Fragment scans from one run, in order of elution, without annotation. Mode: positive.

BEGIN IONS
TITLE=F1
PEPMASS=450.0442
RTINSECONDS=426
414.074 100
450.046 98
416.074 70
412.063 66
448.041 51
275.070 35
415.077 22
260.047 21
248.048 19
262.061 15
END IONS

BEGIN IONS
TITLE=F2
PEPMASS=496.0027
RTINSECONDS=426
460.025 100
496.003 93
458.027 58
462.023 35
228.102 32
494.004 30
461.032 21
459.031 18
293.000 15
295.004 13
END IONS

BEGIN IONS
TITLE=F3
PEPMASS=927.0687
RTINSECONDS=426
474.032 100
438.057 84
476.030 62
436.058 61
472.034 49
440.057 40
439.061 25
473.033 20
475.035 19
437.061 18
END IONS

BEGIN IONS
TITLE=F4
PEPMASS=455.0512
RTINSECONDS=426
416.074 100
418.071 77
452.050 73
453.052 54
417.081 40
455.053 29
414.072 28
262.062 25
419.073 24
250.050 20
END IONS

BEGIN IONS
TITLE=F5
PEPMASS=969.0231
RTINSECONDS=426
517.984 100
482.008 82
480.007 59
438.057 52
474.036 51
436.057 45
519.981 43
484.007 41
472.034 37
483.013 30
END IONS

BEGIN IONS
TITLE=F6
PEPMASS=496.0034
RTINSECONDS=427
460.027 100
496.003 91
458.029 44
494.005 44
462.024 32
228.102 28
461.029 22
459.031 17
291.998 11
308.010 11
END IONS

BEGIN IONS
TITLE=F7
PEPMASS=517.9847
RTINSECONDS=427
482.008 100
480.010 70
484.006 42
517.984 28
483.012 17
481.010 14
515.989 10
485.007 7
515.272 6
486.007 6
END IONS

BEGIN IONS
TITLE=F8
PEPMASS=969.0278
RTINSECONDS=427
517.985 100
474.031 100
482.008 100
438.056 87
519.981 75
472.037 72
436.058 72
480.012 58
515.987 53
476.033 48
END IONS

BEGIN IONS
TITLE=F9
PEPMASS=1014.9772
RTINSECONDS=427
517.984 100
482.006 83
519.982 51
484.005 44
480.011 35
518.987 34
515.986 27
521.978 21
520.984 18
483.015 18
END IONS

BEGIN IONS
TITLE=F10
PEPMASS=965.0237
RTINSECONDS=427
436.060 100
482.009 96
517.984 80
472.036 70
480.011 57
474.033 54
515.986 52
438.057 43
519.983 41
473.042 23
END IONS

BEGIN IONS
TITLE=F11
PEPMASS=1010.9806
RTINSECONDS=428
482.008 100
517.986 99
480.011 85
515.985 56
519.982 40
484.009 24
481.014 21
516.992 19
483.012 17
518.989 14
END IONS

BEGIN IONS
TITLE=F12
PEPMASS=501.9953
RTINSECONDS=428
499.997 100
462.026 60
464.020 41
463.026 38
499.002 31
501.991 30
294.998 25
293.995 25
228.103 24
308.009 17
END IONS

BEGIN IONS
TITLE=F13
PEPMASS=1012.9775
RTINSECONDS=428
482.007 100
517.982 88
480.013 68
519.983 47
481.015 42
484.004 40
483.011 30
515.988 27
518.988 17
521.979 13
END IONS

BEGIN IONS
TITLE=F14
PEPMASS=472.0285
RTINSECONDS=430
436.056 100
438.056 84
434.044 46
472.023 39
437.059 23
470.022 21
439.062 15
435.048 10
440.057 9
END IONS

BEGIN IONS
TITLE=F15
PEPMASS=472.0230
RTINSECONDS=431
436.051 100
434.047 64
472.022 45
438.052 40
470.023 22
435.050 18
437.055 17
439.056 13
440.057 7
452.063 6
END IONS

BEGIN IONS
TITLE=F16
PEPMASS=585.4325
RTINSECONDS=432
585.435 100
355.277 8
END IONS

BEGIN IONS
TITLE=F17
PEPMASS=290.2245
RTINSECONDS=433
290.224 100
108.020 50
110.017 25
253.170 7
137.096 6
223.139 5
133.104 5
END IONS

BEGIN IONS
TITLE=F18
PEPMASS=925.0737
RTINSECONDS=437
438.058 100
436.061 97
474.033 94
472.035 60
476.032 57
473.038 28
440.058 25
475.039 25
439.064 21
437.064 20
END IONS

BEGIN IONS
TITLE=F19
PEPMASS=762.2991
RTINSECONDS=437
311.256 100
312.259 18
474.037 10
436.054 8
475.036 8
313.268 8
438.057 8
311.302 6
437.064 5
315.195 5
END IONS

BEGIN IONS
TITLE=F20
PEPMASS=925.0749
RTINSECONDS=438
436.057 100
438.055 95
474.034 76
472.036 60
476.032 50
437.061 27
475.034 26
473.039 18
439.060 17
440.056 17
END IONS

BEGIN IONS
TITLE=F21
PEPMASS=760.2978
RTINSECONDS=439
311.256 100
312.260 19
438.061 15
474.032 10
436.061 10
472.035 9
315.206 7
437.064 6
313.257 6
434.052 6
END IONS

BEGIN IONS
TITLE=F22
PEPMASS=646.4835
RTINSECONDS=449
643.477 100
644.479 51
646.483 3
END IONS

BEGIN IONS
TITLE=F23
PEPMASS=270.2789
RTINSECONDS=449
229.216 100
270.279 83
247.226 27
211.206 23
230.217 15
200.203 14
201.204 8
103.074 6
268.164 5
102.088 4
END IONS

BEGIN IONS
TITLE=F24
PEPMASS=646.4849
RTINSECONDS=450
643.477 100
644.480 65
646.487 2
END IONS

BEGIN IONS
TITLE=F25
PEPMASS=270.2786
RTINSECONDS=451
229.216 100
211.206 22
247.228 20
230.220 11
270.279 11
248.227 4
231.220 3
159.137 3
103.075 2
209.188 2
END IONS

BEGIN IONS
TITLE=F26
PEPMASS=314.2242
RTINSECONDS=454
314.224 100
149.060 10
232.187 7
109.100 6
100.075 5
END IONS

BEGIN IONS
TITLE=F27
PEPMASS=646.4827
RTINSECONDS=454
643.475 100
644.479 59
646.483 5
END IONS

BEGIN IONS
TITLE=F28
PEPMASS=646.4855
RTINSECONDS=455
643.476 100
644.479 87
646.486 5
END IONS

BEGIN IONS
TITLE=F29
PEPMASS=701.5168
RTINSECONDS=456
701.517 100
643.472 1
172.100 1
374.291 1
371.172 1
END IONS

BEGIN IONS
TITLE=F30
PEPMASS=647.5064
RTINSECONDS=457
644.479 100
645.481 45
643.476 13
337.109 5
643.613 3
223.116 3
END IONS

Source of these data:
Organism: Cyanobacteria
Mass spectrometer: maXis
Dataset: Cyanobacteria Plate 32 33 34
